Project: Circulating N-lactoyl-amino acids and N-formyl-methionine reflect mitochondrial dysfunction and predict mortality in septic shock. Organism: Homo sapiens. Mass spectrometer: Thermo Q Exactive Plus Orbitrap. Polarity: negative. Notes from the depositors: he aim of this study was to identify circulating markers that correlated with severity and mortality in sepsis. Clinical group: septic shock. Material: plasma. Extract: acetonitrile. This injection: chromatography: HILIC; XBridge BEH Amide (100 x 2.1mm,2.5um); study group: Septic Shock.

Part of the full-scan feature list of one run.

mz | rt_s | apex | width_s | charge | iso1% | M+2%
276.950 | 518 | 3.7e4 | 242 | - | - | -
91.030 | 520 | 2.2e5 | 68 | - | - | -
191.011 | 520 | 1.7e5 | 29 | - | - | -
288.909 | 520 | 3.2e4 | 30 | - | - | -
177.040 | 521 | 4.4e4 | 144 | - | - | -
118.951 | 525 | 4.5e4 | 197 | - | - | -
191.049 | 531 | 3.5e4 | 42 | - | - | -
190.990 | 532 | 3.4e4 | 39 | - | - | -
119.035 | 533 | 6.7e5 | 100 | - | - | -
91.030 | 533 | 2.1e5 | 6 | - | - | -
190.931 | 533 | 6.4e4 | 8 | - | - | -
101.061 | 535 | 9.2e5 | 21 | - | - | -
191.056 | 535 | 3.6e4 | 29 | - | - | -
191.012 | 536 | 1.9e5 | 73 | - | - | -
590.004 | 536 | 4.9e4 | 57 | - | - | -
567.938 | 537 | 4.8e4 | 79 | - | - | -
504.011 | 537 | 4.1e4 | 74 | - | - | -
523.975 | 540 | 4.0e4 | 58 | - | - | -
344.023 | 541 | 6.0e4 | 60 | - | - | -
74.025 | 542 | 8.2e4 | 135 | - | - | -
433.025 | 542 | 3.2e4 | 9 | - | - | -
191.011 | 543 | 2.3e5 | 51 | - | - | -
508.000 | 543 | 9.7e4 | 77 | - | - | -
485.935 | 543 | 8.9e4 | 66 | - | - | -
103.920 | 543 | 3.7e4 | 60 | - | - | -
464.957 | 543 | 3.2e4 | 81 | - | - | -
116.928 | 545 | 6.5e5 | 16 | - | - | -
688.996 | 545 | 8.6e4 | 48 | 1 | 38 | -
465.990 | 545 | 7.5e4 | 63 | 1 | 26 | -
346.000 | 546 | 4.1e5 | 51 | - | - | -
191.027 | 546 | 1.6e5 | 75 | - | - | -
300.004 | 546 | 8.1e4 | 52 | - | - | -
92.035 | 547 | 7.5e5 | 59 | - | - | -
119.035 | 547 | 6.7e5 | 13 | - | - | -
294.993 | 547 | 2.6e5 | 57 | - | - | -
190.933 | 547 | 6.4e4 | 24 | - | - | -
808.955 | 547 | 3.2e4 | 28 | - | - | -
83.025 | 549 | 6.3e5 | 47 | - | - | -
463.953 | 549 | 2.1e5 | 72 | - | - | -
461.965 | 549 | 1.5e5 | 74 | - | - | -
191.108 | 549 | 8.1e4 | 15 | - | - | -
88.988 | 550 | 3.2e5 | 65 | - | - | -
91.030 | 550 | 2.2e5 | 24 | - | - | -
85.030 | 550 | 1.5e5 | 85 | - | - | -
344.012 | 550 | 9.5e4 | 51 | - | - | -
74.025 | 551 | 6.6e4 | 10 | - | - | -
425.998 | 552 | 2.9e5 | 69 | 1 | 15 | -
710.979 | 552 | 9.8e4 | 47 | 1 | 33 | -
112.040 | 552 | 7.4e4 | 281 | - | - | -
293.997 | 552 | 6.4e4 | 55 | - | - | -
273.891 | 552 | 6.4e4 | 80 | - | - | -
86.001 | 552 | 4.3e4 | 48 | - | - | -
477.938 | 552 | 3.9e4 | 54 | - | - | -
190.991 | 552 | 3.2e4 | 61 | - | - | -
190.036 | 554 | 2.6e5 | 72 | 1 | 12 | -
543.967 | 554 | 6.9e4 | 71 | - | - | -
116.983 | 554 | 3.8e4 | 101 | - | - | -
343.784 | 554 | 3.4e4 | 22 | - | - | -
87.009 | 556 | 3.2e5 | 232 | - | - | -
372.970 | 560 | 5.1e4 | 48 | - | - | -
184.986 | 560 | 3.3e4 | 108 | - | - | -
119.035 | 561 | 6.6e5 | 9 | - | - | -
105.047 | 561 | 6.1e4 | 355 | - | - | -
583.912 | 561 | 4.9e4 | 72 | - | - | -
91.030 | 562 | 2.1e5 | 5 | - | - | -
91.030 | 566 | 2.1e5 | 6 | - | - | -
200.986 | 566 | 1.7e5 | 141 | - | - | -
561.930 | 568 | 3.9e4 | 78 | - | - | -
483.946 | 570 | 3.5e4 | 67 | - | - | -
625.970 | 570 | 3.5e4 | 61 | - | - | -
119.035 | 571 | 6.3e5 | 6 | - | - | -
78.959 | 571 | 4.8e5 | 226 | - | - | -
190.931 | 574 | 5.0e4 | 19 | - | - | -
119.035 | 582 | 6.6e5 | 145 | - | - | -
116.928 | 584 | 7.6e5 | 41 | - | - | -
91.030 | 586 | 2.2e5 | 31 | - | - | -
198.983 | 587 | 4.1e4 | 258 | - | - | -
190.933 | 600 | 3.2e4 | 10 | - | - | -
122.025 | 604 | 7.6e4 | 70 | - | - | -
200.955 | 609 | 5.0e4 | 233 | - | - | -
344.958 | 619 | 4.2e4 | 148 | - | - | -
282.958 | 623 | 1.9e5 | 264 | - | - | -
191.012 | 631 | 7.6e4 | 29 | - | - | -
278.000 | 639 | 3.5e4 | 99 | - | - | -
223.020 | 644 | 1.8e5 | 383 | - | - | -
191.012 | 644 | 6.7e4 | 26 | - | - | -
247.990 | 648 | 4.1e4 | 138 | - | - | -
278.932 | 658 | 5.7e4 | 223 | - | - | -
345.015 | 667 | 5.4e4 | 176 | - | - | -
260.976 | 669 | 2.4e5 | 273 | - | - | -
198.918 | 669 | 4.1e4 | 185 | - | - | -
191.011 | 670 | 9.0e4 | 35 | - | - | -
78.959 | 671 | 5.1e5 | 23 | - | - | -
216.928 | 671 | 1.4e5 | 219 | - | - | -
172.950 | 671 | 3.4e4 | 74 | - | - | -
446.964 | 674 | 3.1e4 | 190 | - | - | -
298.931 | 675 | 1.1e5 | 258 | - | - | -
305.023 | 675 | 9.3e4 | 284 | - | - | -
122.025 | 675 | 5.1e4 | 13 | - | - | -
360.935 | 676 | 4.6e4 | 174 | - | - | -
